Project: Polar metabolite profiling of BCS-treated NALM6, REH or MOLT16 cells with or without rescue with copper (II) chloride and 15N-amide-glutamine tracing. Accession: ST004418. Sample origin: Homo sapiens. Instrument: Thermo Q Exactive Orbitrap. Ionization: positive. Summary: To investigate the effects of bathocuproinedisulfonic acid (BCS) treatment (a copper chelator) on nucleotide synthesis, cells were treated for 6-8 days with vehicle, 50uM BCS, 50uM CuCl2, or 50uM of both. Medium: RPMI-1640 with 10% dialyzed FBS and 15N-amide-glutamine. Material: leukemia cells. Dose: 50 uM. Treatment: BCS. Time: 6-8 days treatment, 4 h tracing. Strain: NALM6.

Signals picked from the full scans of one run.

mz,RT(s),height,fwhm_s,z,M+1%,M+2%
484.276,692,1.1e5,16,-,-,-
408.005,692,7.5e4,21,-,-,-
140.995,692,6.9e4,9,-,-,-
124.041,692,6.2e4,25,-,-,-
243.049,692,6.1e4,16,-,-,-
482.996,694,1.8e5,21,-,-,-
513.119,694,9.8e4,39,-,-,-
299.037,694,7.0e4,10,-,-,-
645.128,695,1.8e5,15,1,26,-
351.102,695,1.5e5,34,-,-,-
636.226,695,1.5e5,15,-,-,-
301.052,695,1.1e5,28,-,-,-
295.049,695,6.7e4,12,-,-,-
468.016,695,6.5e4,18,-,-,-
507.091,695,6.2e4,15,-,-,-
303.031,695,6.1e4,22,-,-,-
334.075,697,4.8e5,36,1,15,-
462.992,697,1.4e5,22,-,-,-
518.075,697,7.3e4,28,-,-,-
398.108,697,5.7e4,16,-,-,-
329.032,697,5.7e4,21,-,-,-
334.983,698,1.9e5,22,-,-,-
425.083,698,1.6e5,22,-,-,-
196.983,698,8.9e4,19,-,-,-
290.097,698,5.8e4,10,-,-,-
330.028,700,2.7e5,30,-,-,-
512.046,700,7.1e4,12,-,-,-
162.998,700,5.7e4,16,-,-,-
340.078,701,2.8e5,12,-,-,-
395.084,701,2.3e5,13,1,20,-
474.084,701,2.0e5,19,-,-,-
308.089,701,1.7e5,93,-,-,-
361.086,701,1.6e5,16,-,-,-
236.123,701,9.3e4,21,-,-,-
395.108,701,6.1e4,12,-,-,-
469.129,703,2.0e5,19,-,-,-
313.063,703,9.9e4,13,-,-,-
343.083,703,9.8e4,12,-,-,-
424.087,703,6.2e4,18,-,-,-
592.238,703,6.1e4,9,-,-,-
333.999,703,5.5e4,22,-,-,-
434.091,704,1.1e5,28,-,-,-
327.102,704,5.6e4,28,-,-,-
377.081,706,4.6e5,15,1,13,11
336.091,706,2.3e5,21,-,-,-
444.078,706,2.1e5,12,-,-,-
209.049,706,1.6e5,37,-,-,-
333.041,706,1.1e5,16,-,-,-
274.066,706,9.5e4,13,-,-,-
485.012,706,9.5e4,10,-,-,-
410.091,706,7.9e4,33,-,-,-
382.096,706,7.1e4,16,-,-,-
113.023,706,6.6e4,21,-,-,-
275.050,706,6.5e4,13,-,-,-
189.051,707,6.3e5,34,1,7,-
174.998,707,4.5e5,22,-,-,-
216.050,707,3.1e5,15,-,-,-
193.009,707,1.8e5,22,-,-,-
740.007,707,1.6e5,13,-,-,-
268.065,707,1.6e5,21,-,-,-
449.033,707,1.3e5,10,-,-,-
427.098,707,9.2e4,34,-,-,-
261.021,707,8.9e4,12,-,-,-
472.128,707,7.1e4,28,-,-,-
742.003,707,6.8e4,7,-,-,-
405.074,707,5.5e4,13,-,-,-
279.070,707,5.5e4,16,-,-,-
207.061,709,4.9e5,34,-,-,-
238.038,709,3.9e5,12,-,-,-
613.155,709,3.7e5,18,1,26,17
260.039,709,3.7e5,13,-,-,-
255.008,709,2.3e5,24,-,-,-
445.038,709,1.9e5,10,-,-,-
410.072,709,1.8e5,53,-,-,-
332.044,709,1.4e5,13,-,-,-
467.022,709,1.1e5,18,-,-,-
354.101,709,1.1e5,22,-,-,-
291.031,709,9.6e4,12,-,-,-
386.079,709,9.2e4,15,-,-,-
462.055,709,9.0e4,10,-,-,-
387.063,709,8.8e4,65,-,-,-
448.050,709,8.4e4,13,-,-,-
473.031,709,7.7e4,12,-,-,-
424.029,709,6.7e4,7,-,-,-
761.985,709,6.6e4,13,-,-,-
187.035,709,6.3e4,10,-,-,-
380.080,709,6.1e4,22,-,-,-
555.021,709,6.0e4,6,-,-,-
264.976,709,5.9e4,7,-,-,-
156.029,709,5.9e4,47,-,-,-
376.097,709,5.9e4,9,-,-,-
233.026,710,5.9e5,12,-,-,-
319.075,710,3.2e5,16,-,-,-
211.019,710,3.0e5,22,-,-,-
162.040,710,2.8e5,37,-,-,-
477.084,710,2.5e5,15,-,-,-
336.999,710,2.3e5,15,-,-,-
443.094,710,1.8e5,13,-,-,-
172.024,710,1.7e5,40,-,-,-
261.071,710,1.6e5,13,-,-,-
271.053,710,1.5e5,43,-,-,-
383.091,710,1.4e5,25,-,-,-
451.049,710,1.1e5,9,-,-,-
320.107,710,1.0e5,12,-,-,-
616.159,710,8.5e4,16,-,-,-
422.092,710,8.2e4,30,-,-,-
414.976,710,7.6e4,12,-,-,-
467.007,710,7.1e4,7,-,-,-
426.067,710,7.1e4,12,-,-,-
312.017,710,6.9e4,48,-,-,-
410.020,710,6.9e4,9,-,-,-
470.032,710,6.3e4,15,-,-,-
442.097,710,6.2e4,19,-,-,-
367.095,710,6.2e4,30,-,-,-
259.055,710,6.0e4,10,-,-,-
432.075,710,5.6e4,19,-,-,-
336.003,710,5.6e4,9,-,-,-
319.064,712,2.9e5,95,-,-,-
354.046,712,2.8e5,16,-,-,-
360.052,712,2.7e5,18,-,-,-
129.018,712,2.2e5,36,-,-,-
597.999,712,1.6e5,21,-,-,-
323.044,712,1.5e5,15,-,-,-
266.026,712,1.4e5,12,-,-,-
487.028,712,1.2e5,19,-,-,-
340.086,712,1.2e5,18,-,-,-
226.034,712,1.2e5,12,-,-,-
490.083,712,9.1e4,58,-,-,-
371.072,712,8.5e4,16,-,-,-
172.141,712,8.2e4,451,-,-,-
126.019,712,7.6e4,39,-,-,-
326.070,712,7.2e4,18,-,-,-
282.000,712,6.4e4,10,-,-,-
358.981,712,6.1e4,24,-,-,-
312.113,712,5.6e4,131,-,-,-
339.101,712,5.6e4,10,-,-,-
338.070,713,3.4e5,16,-,-,-
465.032,713,3.0e5,15,1,24,-
229.045,713,2.9e5,40,-,-,-
348.054,713,2.9e5,15,-,-,-
289.066,713,1.4e5,13,-,-,-
355.096,713,1.3e5,16,-,-,-
641.146,713,8.6e4,12,-,-,-
537.039,713,8.3e4,29,-,-,-
697.047,713,7.9e4,12,-,-,-
376.026,713,6.9e4,18,-,-,-
124.024,713,6.7e4,24,-,-,-
375.000,713,6.4e4,12,-,-,-
211.169,713,6.3e4,119,-,-,-
345.041,713,5.7e4,12,-,-,-
226.993,713,5.5e4,21,-,-,-
481.008,713,5.5e4,12,-,-,-
443.050,715,4.4e5,15,1,25,-
277.102,715,2.7e5,15,-,-,-
590.088,715,1.7e5,15,1,29,-
269.037,715,1.2e5,16,-,-,-
200.041,715,1.0e5,25,-,-,-
172.061,715,7.7e4,16,-,-,-
460.077,715,7.5e4,12,-,-,-
329.058,715,6.2e4,13,-,-,-
144.066,716,4.8e5,74,-,-,-
203.150,716,1.7e5,18,-,-,-
476.078,716,1.2e5,14,-,-,-
404.021,716,1.1e5,19,-,-,-
254.106,716,1.1e5,45,-,-,-
274.040,716,1.1e5,16,-,-,-
156.991,716,9.9e4,14,-,-,-
315.066,716,9.6e4,15,-,-,-
194.030,716,8.9e4,15,-,-,-
259.092,716,8.6e4,12,-,-,-
228.975,716,6.0e4,11,-,-,-
284.294,716,5.9e4,101,-,-,-
388.047,718,6.0e5,18,1,15,-
236.051,718,1.9e5,15,-,-,-
82.014,718,1.7e5,18,-,-,-
165.051,718,1.4e5,25,-,-,-
90.091,718,7.1e4,467,-,-,-
157.989,718,5.8e4,11,-,-,-
454.096,719,6.0e5,14,1,19,18
248.076,719,2.7e5,15,-,-,-
746.096,719,1.6e5,28,1,32,-
213.036,719,1.1e5,12,-,-,-
270.058,719,6.7e4,14,-,-,-
126.055,721,5.2e5,59,-,-,-
352.086,721,3.6e5,41,-,-,-
344.057,721,1.4e5,24,-,-,-
344.990,721,7.2e4,14,-,-,-
245.076,722,2.6e5,14,-,-,-
115.039,722,7.0e4,47,-,-,-
697.146,722,5.9e4,12,-,-,-
263.086,724,5.3e5,14,1,11,-
675.163,724,4.7e5,18,1,26,11
249.071,724,3.4e5,14,-,-,-
134.967,724,5.6e4,15,-,-,-
124.042,725,8.9e4,45,-,-,-
376.086,725,5.6e4,23,-,-,-
259.020,727,1.2e5,14,-,-,-
427.086,727,8.8e4,27,-,-,-
428.082,728,3.2e5,36,1,16,-
433.038,728,8.9e4,17,-,-,-
